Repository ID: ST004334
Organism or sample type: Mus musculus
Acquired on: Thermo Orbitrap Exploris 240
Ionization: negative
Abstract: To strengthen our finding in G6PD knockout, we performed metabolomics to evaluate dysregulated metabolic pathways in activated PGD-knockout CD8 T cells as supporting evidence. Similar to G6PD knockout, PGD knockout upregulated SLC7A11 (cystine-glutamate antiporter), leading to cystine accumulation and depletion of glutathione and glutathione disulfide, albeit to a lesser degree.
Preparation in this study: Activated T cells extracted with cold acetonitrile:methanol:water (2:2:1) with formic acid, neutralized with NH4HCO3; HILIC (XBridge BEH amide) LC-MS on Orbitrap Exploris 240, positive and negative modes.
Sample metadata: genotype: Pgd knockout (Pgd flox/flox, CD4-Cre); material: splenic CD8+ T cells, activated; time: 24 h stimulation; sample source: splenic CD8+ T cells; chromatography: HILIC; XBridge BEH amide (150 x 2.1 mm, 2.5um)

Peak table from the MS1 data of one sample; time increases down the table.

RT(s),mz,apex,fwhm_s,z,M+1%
820,608.837,6.2e4,12,-,-
820,706.814,5.4e4,6,-,-
820,118.999,5.4e4,15,-,-
820,364.943,4.2e4,9,-,-
820,285.927,3.9e4,7,-,-
820,284.979,3.8e4,7,-,-
822,184.002,7.1e5,6,1,3
822,216.928,6.0e5,13,-,-
822,314.906,5.3e5,12,-,-
822,488.877,4.6e5,9,-,-
822,412.881,3.3e5,16,-,-
822,198.918,2.7e5,13,-,-
822,202.079,2.4e5,12,1,12
822,586.855,1.7e5,9,-,-
822,288.997,1.4e5,10,1,9
822,227.694,1.2e5,9,-,-
822,174.988,1.2e5,6,-,-
822,156.991,9.4e4,13,-,-
822,112.012,8.7e4,15,-,-
822,684.832,7.1e4,7,-,-
822,621.035,5.9e4,6,-,-
822,386.972,4.9e4,10,-,-
822,392.903,4.8e4,9,-,-
822,306.961,4.8e4,12,-,-
822,403.554,4.2e4,6,-,-
823,523.058,4.4e5,7,1,13
823,470.971,3.5e5,7,-,-
823,312.464,3.0e5,7,2,33
823,578.978,3.0e5,7,1,17
823,611.145,2.6e5,7,1,26
823,281.979,2.0e5,7,-,-
823,541.021,1.6e5,7,1,20
823,625.935,1.5e5,7,1,29
823,701.943,1.1e5,6,-,-
823,568.948,1.0e5,7,-,-
823,475.030,9.7e4,9,-,-
823,676.955,9.0e4,7,-,-
823,334.026,8.8e4,6,-,-
823,379.954,7.2e4,6,-,-
823,394.975,6.5e4,7,-,-
823,742.069,6.0e4,6,-,-
823,313.462,5.3e4,6,-,-
823,678.950,5.3e4,6,-,-
823,344.915,4.8e4,7,-,-
823,472.977,4.6e4,6,-,-
823,583.972,4.5e4,7,-,-
823,551.042,4.5e4,6,-,-
823,209.030,4.3e4,16,-,-
823,80.963,4.0e4,10,-,-
823,132.946,3.8e4,12,-,-
823,276.937,3.7e4,9,-,-
823,719.012,3.7e4,6,-,-
825,426.021,6.9e5,9,1,18
825,174.947,6.9e5,16,-,-
825,259.023,6.7e5,7,1,7
825,603.966,5.2e5,7,1,18
825,263.475,4.8e5,9,2,24
825,667.065,2.6e5,6,1,24
825,197.895,2.5e5,13,1,11
825,356.998,2.4e5,9,-,-
825,336.994,2.4e5,16,1,7
825,587.980,2.3e5,9,1,26
825,227.690,1.6e5,9,-,-
825,333.029,1.4e5,6,-,-
825,198.983,1.4e5,48,-,-
825,485.994,1.3e5,9,-,-
825,178.884,1.2e5,10,-,-
825,194.901,1.2e5,13,-,-
825,191.014,1.1e5,17,-,-
825,293.486,9.4e4,9,-,-
825,75.009,9.3e4,30,-,-
825,305.069,8.9e4,6,-,-
825,374.941,8.8e4,9,-,-
825,264.474,8.1e4,6,-,-
825,436.965,7.4e4,7,-,-
825,296.999,7.2e4,7,-,-
825,484.992,7.1e4,7,-,-
825,487.992,6.3e4,9,-,-
825,454.976,5.6e4,9,-,-
825,254.959,5.2e4,13,-,-
825,252.491,5.0e4,6,-,-
825,359.004,4.7e4,7,-,-
825,641.091,4.6e4,21,1,26
825,434.969,4.5e4,16,-,-
825,672.059,4.3e4,6,-,-
825,527.970,4.2e4,7,-,-
825,194.956,3.9e4,10,-,-
825,467.044,3.7e4,7,-,-
826,168.043,1.7e5,9,-,-
826,300.950,1.3e5,7,-,-
826,442.016,8.6e4,14,-,-
826,266.020,6.2e4,7,-,-
826,439.085,5.7e4,9,-,-
826,198.893,5.5e4,12,-,-
826,293.028,4.5e4,22,-,-
828,402.994,3.4e5,9,1,25
828,251.962,1.5e5,7,2,24
828,580.939,1.2e5,6,-,-
828,341.107,7.1e4,9,-,-
828,564.952,7.1e4,7,-,-
828,289.115,6.4e4,7,-,-
828,281.972,4.4e4,6,-,-
829,123.902,7.2e5,19,-,-
829,481.977,3.5e5,8,1,16
829,154.028,1.9e5,8,-,-
829,214.833,1.3e5,68,-,-
829,402.010,1.0e5,8,1,15
829,212.835,1.0e5,110,-,-
829,252.004,7.7e4,8,-,-
829,281.480,7.5e4,8,-,-
831,225.099,4.1e5,8,1,7
831,125.900,3.6e5,15,-,-
831,283.264,2.1e5,18,-,-
831,376.925,4.1e4,21,-,-
831,432.856,4.0e4,20,-,-
832,140.012,8.2e5,8,-,-
832,237.989,3.1e5,8,-,-
834,141.017,8.2e5,14,-,-
834,521.983,1.1e5,9,1,26
834,352.889,5.2e4,14,-,-
835,94.981,8.1e5,12,-,-
835,334.880,3.8e5,14,1,5
835,394.845,8.8e4,12,1,10
835,191.015,5.7e4,16,-,-
835,454.838,4.1e4,32,-,-
837,278.950,1.3e5,37,-,-
837,191.023,1.1e5,9,-,-
837,236.903,8.8e4,34,-,-
841,141.017,8.3e5,18,-,-
841,125.900,5.0e5,33,-,-
841,280.036,4.3e5,11,1,5
841,378.011,6.8e4,11,-,-
841,475.989,4.7e4,11,-,-
843,123.902,6.7e5,7,-,-
843,244.059,9.0e4,10,-,-
843,191.015,5.6e4,6,-,-
844,112.986,2.5e5,36,-,-
844,346.985,8.0e4,16,1,10
844,271.116,6.2e4,15,-,-
845,123.902,6.8e5,11,-,-
847,111.009,4.6e5,23,-,-
847,155.002,3.4e5,33,-,-
847,255.913,3.9e4,33,-,-
847,313.138,3.9e4,7,-,-
848,174.938,7.1e4,30,-,-
848,223.798,4.4e4,55,-,-
851,314.881,3.8e5,30,-,-
851,236.879,8.3e4,117,-,-
851,245.845,7.2e4,84,-,-
851,296.870,4.4e4,28,-,-
853,78.959,5.8e5,11,-,-
853,194.906,3.9e5,17,-,-
853,147.947,2.4e5,88,-,-
853,238.877,8.0e4,117,-,-
853,338.915,4.6e4,32,-,-
855,374.846,6.2e4,21,1,15
856,294.994,7.4e4,30,-,-
856,356.860,6.0e4,33,-,-
856,336.888,4.6e4,35,-,-
858,78.959,4.4e5,14,-,-
860,252.925,4.2e5,23,-,-
860,234.914,3.3e5,23,-,-
860,196.895,3.1e5,9,-,-
860,312.891,1.9e5,20,-,-
860,274.873,1.3e5,35,-,-
860,330.902,1.3e5,20,1,12
860,276.895,6.7e4,21,-,-
860,175.946,4.0e4,29,-,-
862,194.906,5.6e5,13,-,-
862,155.002,3.4e5,13,-,-
862,195.051,3.0e5,9,-,-
862,119.017,2.4e5,51,-,-
862,172.958,2.1e5,26,-,-
862,272.883,8.6e4,19,-,-
862,258.950,7.3e4,25,-,-
862,236.953,3.8e4,24,-,-
864,156.991,1.6e5,5,-,-
864,195.906,8.1e4,21,1,7
867,293.136,6.6e4,13,1,11
867,313.138,5.6e4,10,-,-
867,154.947,4.1e4,28,-,-
869,196.994,7.2e4,34,-,-
871,114.980,2.7e5,8,-,-
871,158.970,1.5e5,6,-,-
871,503.162,4.0e4,10,-,-
871,260.125,3.6e4,12,-,-
875,141.017,7.4e5,26,-,-
875,123.902,6.3e5,15,-,-
875,236.861,5.1e5,8,-,-
875,160.950,3.5e5,10,-,-
875,192.958,3.1e5,8,-,-
877,155.002,3.3e5,11,-,-
881,121.030,3.2e5,10,-,-
881,127.897,9.6e4,90,-,-
882,125.900,5.1e5,18,-,-
882,156.986,8.3e4,16,-,-
882,156.995,8.2e4,7,-,-
884,141.017,8.2e5,6,-,-
884,160.949,3.8e5,8,-,-
885,232.903,1.2e5,42,-,-
885,150.947,8.0e4,29,-,-
888,160.949,3.6e5,6,-,-
890,125.900,5.1e5,15,-,-
890,112.986,2.9e5,33,-,-
893,123.902,7.7e5,19,-,-
893,114.936,1.7e5,97,-,-
893,156.994,1.3e5,26,-,-
893,160.968,7.9e4,28,-,-
894,192.958,7.2e5,18,1,2
894,119.017,2.6e5,18,-,-
894,394.877,1.1e5,20,1,10
894,132.868,7.6e4,66,-,-
894,270.935,7.6e4,35,-,-
894,196.945,6.7e4,32,-,-
894,227.691,6.7e4,7,-,-
894,374.772,6.4e4,22,-,-
894,134.047,4.4e4,12,-,-
894,356.102,3.6e4,13,-,-
896,212.957,4.7e5,18,1,4
896,160.949,3.9e5,18,-,-
896,230.914,2.7e5,30,-,-
896,216.994,1.3e5,31,-,-
896,434.794,1.2e5,22,-,-
896,312.933,1.0e5,22,-,-
896,298.862,9.4e4,24,-,-
896,396.837,7.6e4,22,-,-
896,288.869,6.9e4,27,-,-
896,354.941,5.5e4,22,-,-
896,368.911,5.1e4,29,-,-
896,398.817,3.9e4,22,-,-
896,274.903,3.8e4,29,-,-
896,232.911,3.7e4,28,-,-
896,368.824,3.7e4,22,-,-
897,310.935,5.3e5,23,-,-
897,334.839,5.2e5,23,1,4
897,254.968,4.8e5,24,1,5
897,350.868,3.5e5,22,-,-
897,296.883,3.2e5,25,1,4
897,336.818,3.1e5,24,1,4
897,330.880,3.0e5,25,1,5
897,116.960,2.2e5,37,-,-
897,142.975,1.7e5,30,-,-
897,196.926,1.6e5,30,-,-
897,432.814,1.4e5,19,1,8
897,137.996,1.3e5,28,-,-
897,436.773,1.3e5,22,-,-
897,352.866,8.4e4,22,-,-
897,116.978,8.4e4,28,-,-
897,330.870,8.2e4,25,-,-
897,448.846,8.0e4,19,-,-
897,270.849,7.3e4,26,-,-
897,256.947,6.3e4,28,-,-
897,232.893,5.6e4,29,-,-
897,95.980,5.5e4,77,-,-
897,390.803,4.1e4,22,-,-
897,188.903,3.7e4,29,-,-
898,192.958,7.5e5,11,1,2
898,408.910,1.9e5,20,-,-
898,292.924,1.8e5,29,1,5
898,394.858,1.8e5,22,1,6
898,328.891,1.3e5,23,-,-
898,290.935,1.1e5,28,-,-
898,292.828,1.1e5,24,-,-
898,428.856,7.4e4,22,-,-
898,116.935,7.2e4,97,-,-
898,227.692,6.6e4,4,-,-
898,410.908,5.2e4,20,-,-
898,286.880,4.8e4,23,-,-
898,492.836,4.8e4,19,-,-
898,368.834,4.6e4,24,-,-
898,436.791,4.5e4,21,-,-
898,438.771,4.4e4,21,-,-
898,248.924,4.1e4,21,-,-
898,506.888,3.9e4,19,-,-
900,123.902,7.1e5,14,-,-
900,392.879,4.1e5,20,-,-
900,156.987,1.5e5,12,-,-
900,490.857,9.2e4,20,-,-
900,388.910,6.7e4,22,-,-
900,156.984,4.8e4,29,-,-
901,75.009,7.8e4,46,-,-
901,270.003,4.7e4,49,-,-
902,156.995,1.5e5,29,-,-
902,156.998,4.5e4,14,-,-
903,99.006,6.3e5,5,-,-
903,255.233,3.2e5,35,1,15
903,283.264,2.9e5,6,1,17
905,220.887,7.0e5,6,1,2
905,358.798,4.7e4,8,-,-
906,318.864,3.2e5,8,1,5
906,320.844,1.1e5,9,-,-
906,416.840,9.7e4,9,-,-
906,418.819,5.5e4,8,-,-
906,420.799,3.8e4,10,-,-
907,236.919,8.7e5,7,1,3
907,220.945,8.6e5,5,-,-
907,238.994,6.4e5,5,-,-
907,176.984,5.7e5,6,-,-
907,181.009,4.9e5,4,-,-
907,334.896,2.8e5,9,1,5
907,276.854,9.6e4,9,-,-
907,432.872,7.1e4,12,-,-
907,280.908,6.4e4,9,-,-
907,378.884,6.3e4,8,-,-
908,294.961,4.6e5,10,1,6
908,376.905,3.4e5,10,1,6
908,314.906,2.1e5,9,-,-
908,260.880,1.6e5,8,-,-
908,400.866,1.5e5,9,-,-
908,214.940,1.0e5,11,-,-
908,342.824,6.8e4,7,-,-
908,216.928,6.5e4,10,-,-
908,312.917,6.1e4,9,-,-
908,358.855,6.0e4,8,-,-
908,402.846,5.8e4,8,-,-
908,412.881,4.3e4,9,-,-
908,272.895,4.1e4,9,-,-
908,404.825,4.0e4,6,-,-
908,372.936,4.0e4,11,-,-
909,196.983,5.7e5,12,-,-
909,302.891,4.3e5,8,-,-
909,336.971,2.7e5,11,-,-
909,458.909,1.5e5,17,-,-
909,416.898,1.4e5,9,-,-
909,276.950,1.3e5,11,-,-
909,326.852,9.7e4,7,-,-
909,304.870,7.9e4,7,-,-
909,396.908,7.9e4,10,-,-
909,304.889,5.8e4,7,-,-
909,180.952,5.8e4,11,-,-
909,498.844,4.5e4,12,-,-
909,274.961,4.3e4,9,-,-
909,394.934,4.2e4,8,-,-
909,134.973,4.2e4,14,-,-
909,424.828,3.9e4,7,-,-
909,198.981,3.7e4,11,-,-
910,360.931,6.8e5,9,1,7
910,204.913,6.1e5,10,-,-
910,318.922,5.0e5,9,1,5
910,482.870,8.5e4,9,-,-
910,386.871,5.7e4,8,-,-
910,256.921,5.1e4,10,-,-
910,386.890,5.1e4,5,-,-
910,362.910,4.9e4,8,-,-
910,206.911,4.4e4,6,-,-
910,484.849,4.3e4,7,-,-
910,178.934,4.1e4,8,-,-
910,388.851,4.0e4,6,-,-
910,506.832,3.9e4,9,-,-
910,440.859,3.8e4,8,-,-
911,238.994,7.0e5,10,1,7
911,376.962,4.6e5,10,1,8
911,400.924,3.0e5,8,-,-
911,384.892,2.6e5,8,-,-
911,244.906,2.1e5,8,-,-
911,342.881,1.2e5,8,-,-
911,498.901,8.7e4,13,-,-
911,408.854,7.3e4,6,-,-
911,296.943,5.2e4,10,-,-
911,506.889,5.0e4,8,-,-
913,286.917,6.4e5,8,1,5
913,298.932,3.1e5,12,-,-
913,466.896,2.0e5,8,-,-
913,310.878,1.2e5,8,-,-
913,116.929,1.0e5,8,-,-
913,424.885,7.5e4,7,-,-
913,370.897,7.0e4,8,-,-
913,288.896,5.9e4,9,-,-
913,468.876,4.9e4,7,-,-
913,402.922,4.4e4,6,-,-
913,248.940,3.7e4,7,-,-
914,176.984,8.0e5,16,-,-
914,442.934,4.1e5,9,1,11
914,188.939,3.5e5,11,-,-
914,458.966,2.6e5,11,1,12
914,100.986,2.2e5,12,-,-
914,326.909,2.0e5,8,-,-
914,144.975,1.9e5,10,-,-
914,482.927,1.8e5,9,-,-
914,76.970,1.4e5,12,-,-
914,548.900,1.2e5,10,-,-
914,564.931,1.2e5,9,-,-
914,322.001,1.2e5,20,-,-
914,320.914,7.1e4,11,-,-
914,194.906,5.9e4,6,-,-
914,572.861,5.3e4,7,-,-
914,526.917,4.5e4,7,-,-
914,164.978,4.1e4,14,-,-
914,206.950,3.7e4,8,-,-
915,368.918,4.9e5,10,-,-
915,418.973,1.8e5,12,1,15
915,228.932,1.8e5,11,-,-
915,154.062,1.3e5,8,-,-
915,500.977,1.1e5,12,-,-
915,162.960,9.2e4,11,-,-
915,540.970,8.6e4,12,-,-
915,474.883,8.4e4,19,-,-
915,452.901,6.1e4,8,-,-
915,198.966,5.4e4,14,-,-
915,356.962,5.2e4,10,-,-
